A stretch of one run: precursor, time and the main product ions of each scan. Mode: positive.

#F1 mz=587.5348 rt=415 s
top (above 50% of base peak): [99.0457 113.0581 172.0941 177.1299 210.9906 226.9455 234.1215 242.8391 246.0368 296.0149 299.1472 315.9326 360.1855 360.9703 413.2091 420.9415 426.2551 437.1819 469.8674 480.8265 558.0263 562.9756 585.5165]
high (20-50%): [186.9173 247.0900 256.8077 343.0319 376.1243 383.0062 398.9136 407.7841 476.1309 516.2871]

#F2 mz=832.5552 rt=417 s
top (above 50% of base peak): [184.0739 628.5471 773.5027]
high (20-50%): [259.9911 313.0203 451.8520 619.1799 627.5301 649.5253 738.5280 774.5093 775.5109]
mid (5-20%): [133.1003 146.9820 202.9935 218.8151 268.9456 291.8365 362.7705 380.0675 386.7656 429.0699 532.8070 610.8717 626.4493 644.6931 648.7340 649.4540 650.4822 650.5447 651.5450 660.8994 768.9440 792.9791 829.5929 830.7482]

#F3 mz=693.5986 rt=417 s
top (above 50% of base peak): [165.9357 228.8860 247.1683 332.8805 438.9091 458.8659 675.5981 676.5949]
high (20-50%): [165.0883 198.8620 209.0782 266.8514 269.0777 317.7960 329.8292 330.0973 355.2211 366.9791 370.0995 375.9073 393.1462 401.8794 403.1887 439.3345 441.3082 447.8033 458.9956 461.8205 464.9745 525.2722 526.8472 537.2288 571.7118 629.6577 690.6732 691.4688]

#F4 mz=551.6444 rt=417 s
top (above 50% of base peak): [198.8605 267.1147 295.3228 298.3487 314.9892]
high (20-50%): [98.9164 107.9688 123.0523 135.0783 175.0348 200.8638 214.8913 215.9624 216.9246 223.8840 225.2080 244.8534 274.7844 274.9760 282.2780 296.2604 296.3117 299.0571 301.1385 321.1253 371.8215 383.0658 426.7957 430.3295 435.8480 465.1680 467.1195 493.2657 513.0079 513.3932 516.3484]

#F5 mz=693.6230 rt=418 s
top (above 50% of base peak): [675.6081 676.6066 678.5948 691.5030]
high (20-50%): [175.9482 196.8637 209.0055 229.0828 242.8459 283.9099 285.1760 291.1047 291.1967 297.0728 300.8567 331.8765 359.1826 366.7986 379.1896 411.7827 439.3159 469.0167 496.8526 496.8864 498.0114 546.7850 554.8572 566.8983 577.3986 587.5225 587.9863 589.7626 601.0885 633.1475 638.5162 677.5892]

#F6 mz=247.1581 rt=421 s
top (above 50% of base peak): [124.0875]
mid (5-20%): [80.9494 125.0900 148.0864 189.1125]
low (below 5%): [80.0519 126.0918 132.9888 137.9869 162.9629 164.9603 190.1149]

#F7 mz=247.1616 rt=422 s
top (above 50% of base peak): [124.0856]
mid (5-20%): [80.9494 97.9984 125.0818 148.0889 221.0221]
low (below 5%): [144.0066 162.0844 189.1163 206.1443 230.1334]

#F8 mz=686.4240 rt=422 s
top (above 50% of base peak): [90.9778 165.9400 206.9101 213.1140 228.9574 269.0025 290.0617 357.1593 398.8443 410.4085 496.3402 497.1885 522.9749 528.8252 631.0345 683.4279]
high (20-50%): [82.9464 172.0575 232.8939 247.0434 261.8590 281.1320 310.3362 346.8896 383.2095 396.2922 402.8806 402.9083 427.8497 429.2578 436.9781 565.3626 576.1021 619.5150 644.9299 646.9910]

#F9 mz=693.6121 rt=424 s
top (above 50% of base peak): [693.6213]
mid (5-20%): [157.0320 279.1976 281.8448 382.9597 425.1547 438.1919 461.2046 528.8252 550.4255 602.8340 675.5687 675.6165 676.6021 677.5899 691.4525 691.4916]
low (below 5%): [119.0011 296.7803 311.2879 332.8401 367.8992 394.2716 401.1533 415.2362 439.3002 440.3202 441.3128 459.1292 569.1764 575.4960 650.9595 667.0988 679.5947 690.5880 690.8755]

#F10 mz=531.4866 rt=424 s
top (above 50% of base peak): [531.4927]
mid (5-20%): [80.9484 82.9443 107.9686 108.9626 129.9847 133.9845 161.0210 165.9303 170.9765 184.9802 190.8983 198.8592 223.8846 241.9701 244.2428 289.8144 299.1190 322.9854 334.8994 360.1056 374.7320 378.0177 390.1561 394.2362 397.2710 448.9091 448.9853 451.8799 475.2822 475.3496 487.8286 507.9611 528.6053]
low (below 5%): [150.9311 330.9353]

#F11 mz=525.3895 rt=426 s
top (above 50% of base peak): [525.3943]
high (20-50%): [522.6029]
mid (5-20%): [148.9395 207.9553 237.1155 260.9374 265.1378 276.0102 300.1263 331.8409 363.8599 381.2815 410.8795 424.7607 428.7509 440.9285 465.2395 486.1549 507.4056 508.4084 523.2639 523.4375 523.5941]
low (below 5%): [196.8642 197.0124 272.1334 447.1028]

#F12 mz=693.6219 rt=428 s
top (above 50% of base peak): [693.6147]
mid (5-20%): [196.8695 198.8564 206.1396 233.9024 233.9236 284.9001 302.0847 303.9137 323.1338 327.8890 353.2770 402.2130 410.8675 438.2183 492.1273 525.3862 633.5005 635.9543 651.2459 673.0699 675.6097]
low (below 5%): [140.9003 161.0174 266.7788 296.8585 400.1102 492.8027 551.3139 572.2957 594.1702 647.7438 649.0251 649.5135 657.9356 691.5203]

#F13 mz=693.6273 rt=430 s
top (above 50% of base peak): [144.0121 196.8686 302.8017 309.9054 551.0975 596.9598 627.4658 675.6051 676.5911 691.5084]
high (20-50%): [190.9007 200.9525 213.0102 245.9076 250.9057 288.8362 328.7725 337.1944 365.9892 367.2346 387.2154 420.8721 421.1487 461.1493 498.1166 499.8262 525.2227 534.4145 555.1293 569.3799 574.9399 613.2268 672.0272 677.6177 688.6016 690.0152]

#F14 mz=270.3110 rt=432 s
top (above 50% of base peak): [270.3145]
mid (5-20%): [186.2218 187.2211 265.9759]
low (below 5%): [83.0225]

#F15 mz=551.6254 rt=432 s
top (above 50% of base peak): [551.6320]
mid (5-20%): [82.9476 120.9190 196.9911 200.9328 216.9303 263.9402 271.1206 292.0861 298.3445 299.3467 306.1488 330.9298 391.7558 409.0184 463.2805 549.6173]
low (below 5%): [107.9650 193.0109 253.0666 273.1034 286.7874 344.1104 362.9340 370.7346 373.9073 413.0399 432.9523 477.8139 516.8346 544.8418 547.1044 548.5084 549.1703 549.2525 549.2833]

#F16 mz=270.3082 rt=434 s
top (above 50% of base peak): [83.0243 254.2494]
high (20-50%): [80.9497 82.9469 133.9758 156.9904 172.1696 186.2276 226.0411 247.9668]

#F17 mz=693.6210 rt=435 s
top (above 50% of base peak): [693.6161]
mid (5-20%): [90.9775 175.0545 196.8605 206.8844 218.9246 222.8809 226.9564 237.1085 245.8562 254.9953 276.9546 278.8080 280.8378 296.8638 311.9954 348.8571 354.8386 381.8380 426.1935 439.3259 450.3338 503.1286 517.0489 528.8412 531.4578 536.7767 540.8455 561.1351 569.3943 648.9548 675.5939 676.6178 677.6296 690.5015 691.4274]

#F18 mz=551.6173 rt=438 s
top (above 50% of base peak): [80.9490 198.8411 216.9315 226.9521 287.1293 299.3004 358.8880 381.1132 382.0262 386.0338 431.0735 438.1884 484.0096]
high (20-50%): [196.8591 213.9751 233.0720 238.8549 252.8616 277.9404 280.8070 297.3333 298.3509 382.7144 385.9797 416.8093 417.1348 427.9026 465.0009 471.3239 481.2035 493.1473 494.7419 513.0095 515.0204 516.0837 549.2931]

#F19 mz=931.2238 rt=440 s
top (above 50% of base peak): [929.2247 931.2287]
mid (5-20%): [140.9746 200.9509 206.8911 267.9922 283.0455 284.8132 287.0070 302.0578 312.7667 357.1733 359.0694 362.9733 367.1747 372.8932 374.1001 393.8119 397.2276 415.7836 426.8690 437.1183 448.1239 460.7283 463.2145 492.8466 494.7518 555.9151 606.7514 722.8668 807.6827 810.6801 867.8805 878.3358 902.5476 928.2594]

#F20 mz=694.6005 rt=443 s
top (above 50% of base peak): [675.6042 676.6077]
high (20-50%): [122.8397 171.0517 208.1164 213.0563 215.0651 228.9199 229.0360 241.1971 251.1396 268.0406 294.9467 295.0949 362.9510 363.0334 368.9407 398.9200 439.3097 440.3216 479.7935 498.8844 509.1667 677.6075 678.5995 691.8029]
mid (5-20%): [208.8816 218.9207 286.9823 293.9138 307.9713 318.2148 321.1322 430.9074 454.8669 612.9866]

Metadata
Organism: Homo sapiens
MS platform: maXis
Preparation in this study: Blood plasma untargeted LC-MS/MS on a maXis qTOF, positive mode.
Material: blood plasma
Time: 000 min after dosing
Treatment: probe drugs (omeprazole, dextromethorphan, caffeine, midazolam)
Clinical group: after antibiotics
Method: LC-MS/MS positive mode maXis
Project: INN - Drug Metabolism Blood
